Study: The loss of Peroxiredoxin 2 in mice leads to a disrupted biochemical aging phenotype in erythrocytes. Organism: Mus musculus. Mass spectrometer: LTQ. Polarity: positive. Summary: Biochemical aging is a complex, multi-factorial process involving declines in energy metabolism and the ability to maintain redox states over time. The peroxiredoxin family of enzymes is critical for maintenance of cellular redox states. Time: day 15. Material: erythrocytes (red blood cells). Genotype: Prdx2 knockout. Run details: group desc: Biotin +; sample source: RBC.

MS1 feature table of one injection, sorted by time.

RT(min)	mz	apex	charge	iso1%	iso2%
6.19	476.3	1.9e4	-	-	-
6.19	379.2	1.8e4	-	-	-
6.19	558.3	1.4e4	-	-	-
6.20	179.3	8.3e4	-	-	-
6.20	224.0	6.1e4	-	-	-
6.20	392.1	5.6e4	-	-	-
6.20	306.3	5.2e4	-	-	-
6.20	800.4	4.9e4	-	-	-
6.20	477.7	4.7e4	-	-	-
6.20	362.1	4.6e4	-	-	-
6.20	895.5	4.0e4	-	-	-
6.20	542.0	2.8e4	-	-	-
6.20	903.4	2.8e4	-	-	-
6.20	160.2	2.7e4	-	-	-
6.20	773.5	2.7e4	-	-	-
6.20	281.1	2.6e4	-	-	-
6.20	267.5	2.5e4	-	-	-
6.20	345.2	2.5e4	-	-	-
6.20	239.1	2.4e4	-	-	-
6.20	756.6	2.4e4	-	-	-
6.20	532.3	2.3e4	-	-	-
6.20	901.4	2.1e4	-	-	-
6.20	548.0	2.1e4	-	-	-
6.20	561.5	2.0e4	-	-	-
6.20	591.3	1.9e4	-	-	-
6.20	599.8	1.9e4	-	-	-
6.20	380.0	1.9e4	-	-	-
6.20	697.8	1.8e4	-	-	-
6.20	314.2	1.7e4	-	-	-
6.20	262.2	1.6e4	-	-	-
6.20	132.2	1.2e4	-	-	-
6.21	748.5	8.7e4	1	54	-
6.21	527.3	7.6e4	-	-	-
6.21	439.7	6.0e4	-	-	-
6.21	832.2	5.9e4	-	-	-
6.21	212.1	5.1e4	-	-	-
6.21	530.3	4.6e4	-	-	-
6.21	509.6	3.6e4	-	-	-
6.21	283.1	3.4e4	-	-	-
6.21	716.0	3.3e4	-	-	-
6.21	523.8	3.3e4	-	-	-
6.21	799.4	3.2e4	-	-	-
6.21	538.7	3.0e4	-	-	-
6.21	522.4	2.8e4	-	-	-
6.21	757.5	2.7e4	-	-	-
6.21	506.5	2.6e4	-	-	-
6.21	232.8	2.3e4	-	-	-
6.21	890.5	1.7e4	-	-	-
6.21	676.2	1.6e4	-	-	-
6.21	374.9	1.6e4	-	-	-
6.21	687.3	1.4e4	-	-	-
6.21	648.3	1.2e4	-	-	-
6.21	689.4	7.3e4	1	46	-
6.21	408.4	5.3e4	-	-	-
6.21	272.2	3.1e4	-	-	-
6.21	919.4	3.0e4	-	-	-
6.21	516.9	3.0e4	-	-	-
6.21	899.5	2.8e4	-	-	-
6.21	322.6	2.8e4	-	-	-
6.21	446.3	2.7e4	-	-	-
6.21	481.5	2.5e4	-	-	-
6.21	333.1	2.4e4	-	-	-
6.21	508.6	2.1e4	-	-	-
6.21	365.2	2.0e4	-	-	-
6.21	893.6	2.0e4	-	-	-
6.21	730.8	2.0e4	-	-	-
6.21	471.3	1.9e4	-	-	-
6.21	707.6	1.3e4	-	-	-
6.22	860.0	3.8e4	-	-	-
6.22	296.1	3.7e4	-	-	-
6.22	377.4	3.0e4	-	-	-
6.22	294.1	2.7e4	-	-	-
6.22	318.4	2.5e4	-	-	-
6.22	451.0	2.3e4	-	-	-
6.22	881.8	1.9e4	-	-	-
6.22	889.1	1.9e4	-	-	-
6.22	553.1	1.7e4	-	-	-
6.22	499.2	1.6e4	-	-	-
6.22	248.1	1.5e4	-	-	-
6.23	155.1	8.5e4	-	-	-
6.23	163.1	8.2e4	-	-	-
6.23	234.1	7.5e4	-	-	-
6.23	304.8	5.7e4	-	-	-
6.23	184.3	5.2e4	-	-	-
6.23	862.3	4.7e4	-	-	-
6.23	103.2	4.7e4	-	-	-
6.23	280.1	4.4e4	-	-	-
6.23	232.1	4.0e4	-	-	-
6.23	839.0	4.0e4	-	-	-
6.23	226.2	3.2e4	-	-	-
6.23	517.3	3.1e4	-	-	-
6.23	242.1	2.6e4	-	-	-
6.23	368.3	2.5e4	-	-	-
6.23	236.1	2.4e4	-	-	-
6.23	569.4	2.1e4	-	-	-
6.23	491.9	2.1e4	-	-	-
6.23	873.5	2.0e4	-	-	-
6.23	891.4	1.8e4	-	-	-
6.23	159.2	1.8e4	-	-	-
6.23	922.5	1.7e4	-	-	-
